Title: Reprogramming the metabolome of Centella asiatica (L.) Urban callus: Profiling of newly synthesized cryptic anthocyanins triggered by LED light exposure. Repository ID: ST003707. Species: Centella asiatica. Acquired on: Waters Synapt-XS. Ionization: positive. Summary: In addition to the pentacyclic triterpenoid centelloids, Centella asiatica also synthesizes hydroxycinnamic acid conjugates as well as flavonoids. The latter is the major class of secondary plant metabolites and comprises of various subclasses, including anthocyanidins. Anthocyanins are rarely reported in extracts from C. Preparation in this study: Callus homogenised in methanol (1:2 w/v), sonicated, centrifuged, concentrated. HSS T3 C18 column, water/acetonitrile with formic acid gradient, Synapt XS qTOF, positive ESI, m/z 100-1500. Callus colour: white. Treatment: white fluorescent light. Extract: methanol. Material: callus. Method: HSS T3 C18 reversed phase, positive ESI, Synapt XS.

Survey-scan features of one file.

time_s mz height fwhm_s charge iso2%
3 199.201 2.0e2 3 - -
5 199.197 3.0e2 7 - -
5 279.186 2.4e2 5 - -
6 187.144 2.6e2 1 - -
8 194.133 2.0e2 3 - -
9 279.186 2.1e2 3 - -
10 224.151 2.6e2 3 - -
10 174.144 2.0e2 11 - -
12 199.201 1.9e2 2 - -
13 279.181 2.1e2 5 - -
13 187.142 2.8e2 8 - -
14 280.120 4.4e2 3 - -
15 187.146 2.4e2 1 - -
16 174.142 2.0e2 2 - -
17 183.001 2.8e2 5 - -
19 176.988 2.1e2 13 - -
19 186.975 1.9e2 2 - -
19 279.180 1.9e2 3 - -
19 187.143 2.9e2 7 - -
19 279.185 2.1e2 9 - -
23 224.147 2.4e2 2 - -
23 199.197 2.0e2 13 - -
23 174.142 2.0e2 2 - -
23 186.971 2.2e2 4 - -
23 183.002 3.4e2 4 - -
23 187.144 2.5e2 4 - -
27 224.149 3.1e2 5 - -
27 279.182 2.3e2 5 - -
27 186.975 2.1e2 2 - -
27 280.122 4.5e2 13 - -
29 174.143 2.2e2 9 - -
30 171.165 3.6e2 27 - -
30 158.016 3.4e2 2 - -
30 187.145 2.0e2 4 - -
31 224.148 2.7e2 4 - -
32 279.182 2.2e2 4 - -
33 186.972 2.3e2 9 - -
33 187.145 2.7e2 10 - -
34 183.002 2.7e2 15 - -
34 280.121 4.2e2 10 - -
35 194.134 2.1e2 10 - -
37 354.311 2.0e2 4 - -
38 158.017 3.4e2 13 - -
38 279.184 2.2e2 3 - -
40 484.939 2.1e2 2 - -
40 410.986 2.0e2 1 - -
40 193.081 4.0e2 5 - -
40 440.974 3.6e2 5 - -
40 306.991 3.2e2 2 - -
40 286.982 2.5e2 3 - -
40 172.005 1.9e2 1 - -
40 310.000 4.5e2 3 - -
40 156.028 2.9e2 5 - -
40 356.004 2.8e2 2 - -
40 220.006 2.6e2 1 - -
40 397.002 2.1e2 4 - -
41 439.973 6.7e2 5 - -
41 424.995 5.5e2 2 - -
41 400.973 4.0e2 2 1 -
41 328.013 3.9e2 2 - -
41 194.079 3.1e2 5 - -
41 329.016 2.3e2 2 - -
41 401.979 2.0e2 2 - -
41 425.997 5.3e2 3 1 44
41 237.041 4.6e2 3 - -
41 209.045 2.4e2 2 - -
41 311.002 2.2e2 4 - -
41 200.991 3.2e2 3 - -
41 372.992 3.1e2 5 - -
41 553.959 2.1e2 2 - -
42 311.981 3.9e2 2 - -
42 171.059 3.3e2 3 - -
42 398.941 3.1e2 4 - -
42 276.013 6.1e2 4 - -
42 395.010 4.1e2 4 - -
42 364.961 3.1e2 2 - -
42 613.923 3.1e2 3 - -
42 485.957 2.4e2 3 - -
42 442.962 2.2e2 2 - -
42 460.941 2.0e2 3 - -
42 441.970 4.2e2 4 - -
42 190.020 2.6e2 3 - -
42 127.000 2.5e2 3 - -
42 485.940 2.0e2 4 - -
42 112.988 3.2e2 5 - -
42 218.966 3.2e2 1 - -
42 556.912 3.2e2 4 1 -
42 373.992 3.2e2 3 - -
42 170.064 2.3e2 3 - -
42 220.998 2.1e2 2 - -
42 398.464 1.9e2 2 - -
43 410.989 6.0e2 3 - -
43 198.955 5.8e2 3 - -
43 144.009 5.6e2 4 - -
43 483.940 4.9e2 3 - -
43 423.998 3.9e2 2 - -
43 364.949 3.8e2 2 - -
43 348.971 3.7e2 4 - -
43 458.892 3.5e2 2 - -
43 484.948 3.5e2 2 - -
43 346.939 3.4e2 3 - -
43 236.983 3.3e2 3 - -
43 455.958 3.0e2 3 2 -
43 285.013 2.8e2 4 - -
43 259.962 2.8e2 2 - -
43 169.027 2.0e2 2 - -
43 548.941 2.0e2 2 - -
43 483.950 6.7e2 3 - -
43 274.979 4.7e2 3 - -
43 261.997 3.1e2 3 - -
43 442.918 3.0e2 3 - -
43 418.952 2.6e2 2 - -
43 299.033 2.4e2 4 - -
43 252.996 2.1e2 2 - -
43 492.937 2.1e2 1 - -
43 353.977 6.4e2 2 1 46
43 403.951 5.1e2 2 - -
43 325.981 4.2e2 4 1 -
43 256.967 4.2e2 1 - -
43 213.038 3.9e2 3 - -
43 172.005 3.8e2 2 - -
43 572.884 2.6e2 2 - -
43 455.950 2.5e2 1 - -
43 476.908 2.4e2 2 - -
43 434.943 2.3e2 2 - -
43 378.962 2.0e2 2 - -
43 443.936 2.0e2 2 - -
43 558.928 1.9e2 2 - -
43 304.989 6.6e2 2 - -
43 171.020 5.4e2 3 - -
43 426.963 3.6e2 2 - -
43 281.969 3.4e2 2 - -
43 263.951 2.3e2 2 - -
43 500.918 2.3e2 3 - -
43 460.920 2.2e2 2 - -
43 362.923 2.1e2 2 - -
43 284.017 2.0e2 2 - -
44 306.986 4.3e2 2 - -
44 308.984 3.1e2 2 - -
44 297.947 1.9e2 2 - -
44 192.995 4.9e2 2 - -
44 320.969 3.1e2 1 - -
44 194.993 2.8e2 1 - -
44 266.182 2.0e2 2 - -
44 190.996 6.4e2 1 - -
44 149.965 3.1e2 2 - -
44 279.121 2.9e2 2 - -
44 146.178 3.2e2 1 - -
44 279.114 2.2e2 2 - -
45 156.056 5.2e2 2 - -
45 317.077 3.6e2 1 - -
45 388.885 3.5e2 2 - -
45 207.073 2.7e2 2 - -
45 220.952 2.6e2 1 - -
45 336.874 6.5e2 1 - -
45 236.928 5.4e2 1 - -
45 472.860 3.9e2 2 - -
45 556.832 2.6e2 1 - -
45 375.004 2.0e2 2 - -
45 478.877 4.4e2 3 - -
45 223.044 3.8e2 3 - -
45 488.838 2.2e2 1 - -
46 646.815 3.3e2 3 - -
46 375.247 3.0e2 2 - -
46 664.786 1.9e2 1 - -
46 730.795 2.3e2 2 1 -
46 214.861 5.9e2 1 - -
46 280.854 4.8e2 1 - -
46 448.793 4.4e2 1 - -
46 380.798 4.1e2 1 - -
46 600.761 3.9e2 2 - -
46 516.785 3.7e2 1 - -
46 296.831 3.4e2 1 - -
46 102.064 2.9e2 4 - -
46 500.815 2.8e2 3 - -
46 264.880 2.8e2 1 - -
46 684.721 2.3e2 2 - -
46 518.787 2.2e2 1 - -
46 364.825 6.6e2 1 - -
46 348.849 3.8e2 2 - -
46 562.852 3.3e2 3 - -
46 192.929 3.2e2 3 - -
46 532.758 2.6e2 1 - -
46 746.771 2.4e2 3 - -
47 194.051 6.4e2 4 - -
47 662.793 4.4e2 3 - -
47 762.730 2.7e2 3 - -
47 762.751 2.2e2 3 - -
47 578.828 5.5e2 3 - -
47 678.767 5.3e2 3 - -
47 344.890 4.0e2 3 - -
47 496.855 4.0e2 3 - -
47 460.811 3.8e2 2 - -
47 376.841 2.9e2 3 - -
47 830.755 2.1e2 2 - -
47 428.860 6.2e2 3 - -
47 578.816 5.7e2 2 - -
47 610.781 4.9e2 2 - -
47 460.817 3.4e2 3 - -
47 596.800 3.4e2 3 - -
47 694.745 3.0e2 2 - -
47 544.779 3.0e2 1 - -
47 412.882 3.0e2 3 - -
47 562.838 2.9e2 1 - -
47 562.861 2.6e2 1 - -
47 612.777 2.6e2 3 - -
47 730.781 2.4e2 3 - -
47 383.969 2.2e2 3 - -
47 664.804 2.1e2 2 - -
47 580.835 2.1e2 2 - -
47 260.921 5.9e2 3 - -
47 216.035 5.0e2 3 - -
47 580.827 3.0e2 3 - -
47 376.846 2.9e2 2 - -
47 405.016 2.8e2 1 - -
47 315.975 2.5e2 3 - -
47 539.006 2.2e2 2 - -
47 455.035 2.2e2 1 - -
48 448.802 4.1e2 2 - -
48 303.072 3.9e2 2 - -
48 570.949 3.5e2 1 - -
48 622.979 3.0e2 2 - -
48 572.951 2.4e2 2 - -
48 420.994 2.1e2 2 - -
48 640.945 2.1e2 1 - -
48 670.896 2.1e2 1 - -
48 612.787 2.0e2 2 - -
48 488.980 2.0e2 2 - -
48 570.962 5.2e2 1 - -
48 554.982 4.7e2 2 - -
48 471.010 4.2e2 3 - -
48 638.943 3.0e2 2 - -
48 337.015 2.3e2 3 - -
48 292.229 2.2e2 2 - -
48 246.204 6.3e2 3 - -
48 387.222 5.7e2 1 - -
48 219.103 5.4e2 2 - -
48 280.865 5.0e2 1 - -
48 371.248 4.1e2 1 - -
48 196.064 4.0e2 2 - -
48 432.830 2.9e2 1 - -
48 321.047 2.4e2 2 - -
48 492.953 2.1e2 1 - -
48 214.870 6.4e2 1 - -
48 227.111 3.7e2 1 - -
48 333.063 3.7e2 1 - -
48 208.992 3.1e2 1 - -
48 180.923 2.7e2 1 - -
48 279.121 2.4e2 2 - -
48 317.084 2.0e2 1 - -
49 311.081 6.8e2 2 - -
49 295.104 3.1e2 1 - -
49 447.022 2.3e2 1 - -
49 225.008 2.0e2 2 - -
49 262.161 2.0e2 2 - -
49 358.954 2.7e2 2 - -
49 310.859 4.7e2 2 - -
49 342.976 3.5e2 2 - -
49 320.995 5.0e2 2 - -
49 305.016 4.2e2 2 - -
49 440.965 3.2e2 2 - -
49 191.058 3.2e2 2 - -
49 293.175 2.2e2 1 - -
49 283.042 2.0e2 2 - -
50 309.052 4.3e2 2 - -
50 222.047 3.2e2 2 - -
50 225.006 2.9e2 1 - -
50 347.014 2.4e2 2 - -
50 456.936 2.0e2 2 - -
50 331.121 3.6e2 1 - -
50 429.113 2.4e2 2 - -
50 347.010 2.3e2 2 - -
50 225.119 2.1e2 2 - -
50 293.076 2.0e2 1 - -
50 173.108 5.4e2 2 - -
50 395.084 3.2e2 2 - -
50 216.157 3.2e2 2 - -
51 184.091 6.1e2 2 - -
51 395.094 4.4e2 1 - -
51 286.984 4.4e2 2 - -
51 252.130 3.1e2 2 - -
51 309.084 5.7e2 3 - -
51 373.215 5.2e2 2 - -
51 285.040 4.3e2 2 - -
51 188.931 2.8e2 1 - -
51 322.997 2.6e2 2 - -
51 249.024 2.4e2 1 - -
51 381.112 5.8e2 1 - -
51 247.082 5.0e2 1 - -
52 279.071 4.3e2 3 - -
52 309.157 2.0e2 3 - -
52 296.092 3.0e2 3 - -
52 186.141 2.8e2 1 - -
52 261.064 5.1e2 2 - -
52 215.037 4.6e2 3 - -
52 251.071 3.4e2 2 - -
52 177.080 3.2e2 2 - -
52 235.043 3.1e2 2 - -
52 177.077 4.1e2 2 - -
52 189.175 3.7e2 2 - -
52 263.113 5.8e2 2 - -
52 357.283 4.0e2 2 - -
52 292.223 3.5e2 1 - -
52 241.094 2.7e2 1 - -
52 284.107 2.1e2 1 - -
52 301.069 1.9e2 2 - -
53 180.104 5.7e2 3 - -
53 360.181 4.4e2 1 - -
53 382.115 2.4e2 2 - -
53 290.602 2.0e2 3 - -
53 340.155 6.8e2 2 - -
53 282.113 5.8e2 4 - -
53 247.103 4.6e2 1 - -
53 223.079 4.2e2 2 - -
53 244.157 4.1e2 2 - -
53 253.095 3.4e2 2 - -
53 247.163 3.0e2 2 - -
53 282.610 2.5e2 2 - -
53 335.101 2.3e2 2 - -
53 379.098 2.2e2 1 - -
53 218.084 2.2e2 2 - -
53 263.148 4.3e2 2 - -
53 145.064 3.2e2 1 - -
53 163.075 2.8e2 2 - -
53 357.275 2.6e2 1 - -
53 481.124 2.2e2 3 - -
53 255.120 4.1e2 2 - -
53 434.226 2.7e2 1 - -
54 607.313 4.8e2 1 - -
54 267.041 3.9e2 2 - -
54 251.061 3.4e2 2 - -
54 346.042 3.2e2 2 - -
54 276.143 5.8e2 2 - -
54 280.113 5.4e2 2 - -
54 175.095 4.0e2 2 - -
54 696.325 2.8e2 1 - -
54 148.092 2.5e2 2 - -
54 679.134 2.4e2 1 - -
54 200.060 4.3e2 2 - -
54 189.149 3.4e2 2 - -
54 192.073 2.7e2 2 - -
54 652.306 2.5e2 2 - -
54 679.114 2.1e2 2 - -
54 663.150 2.1e2 2 - -
54 324.081 5.7e2 1 - -
54 652.285 3.4e2 2 - -
54 204.074 3.2e2 1 - -
54 144.078 3.0e2 1 - -
54 666.315 2.9e2 2 - -
54 345.036 2.4e2 1 - -
54 460.244 2.3e2 2 - -
54 639.322 2.0e2 1 - -
54 185.049 2.0e2 1 - -
55 214.148 6.0e2 1 - -
55 251.098 5.3e2 2 - -
55 279.119 6.2e2 2 - -
55 267.133 3.7e2 1 - -
55 148.110 2.9e2 2 - -
55 310.139 2.4e2 1 - -
55 370.206 2.2e2 1 - -
55 337.193 5.4e2 1 - -
55 276.073 4.9e2 1 - -
55 411.133 3.5e2 2 - -
55 411.122 3.0e2 1 - -
55 255.123 4.4e2 4 - -
55 533.206 4.1e2 1 - -
55 362.130 3.5e2 3 - -
55 148.110 2.9e2 2 - -
55 704.780 2.9e2 1 - -
55 696.301 2.7e2 1 - -
55 559.252 2.5e2 1 - -
55 235.149 2.5e2 1 - -
55 335.091 2.3e2 2 - -
56 723.267 6.4e2 1 - -
56 353.188 3.9e2 3 - -
56 708.299 3.3e2 3 - -
56 702.323 2.2e2 3 - -
56 405.214 5.7e2 1 - -
56 462.222 3.9e2 3 - -
56 433.212 3.2e2 2 - -
56 259.107 2.7e2 3 - -
56 867.351 2.5e2 3 - -
56 253.094 5.0e2 2 - -
56 505.237 3.4e2 2 - -
56 229.091 3.1e2 2 - -
56 849.303 3.0e2 2 - -
56 706.246 2.9e2 2 - -
56 688.229 2.5e2 2 - -
56 867.313 2.4e2 3 1 29
56 348.134 2.2e2 2 - -
56 666.305 4.4e2 2 - -
56 433.222 3.2e2 3 - -
56 196.100 3.2e2 2 - -
56 259.103 3.0e2 2 - -
56 849.315 1.9e2 2 - -
57 388.218 5.8e2 3 1 -
57 689.273 5.6e2 2 - -
57 163.075 5.1e2 3 - -
57 307.130 4.6e2 3 1 -
57 484.213 3.9e2 1 - -
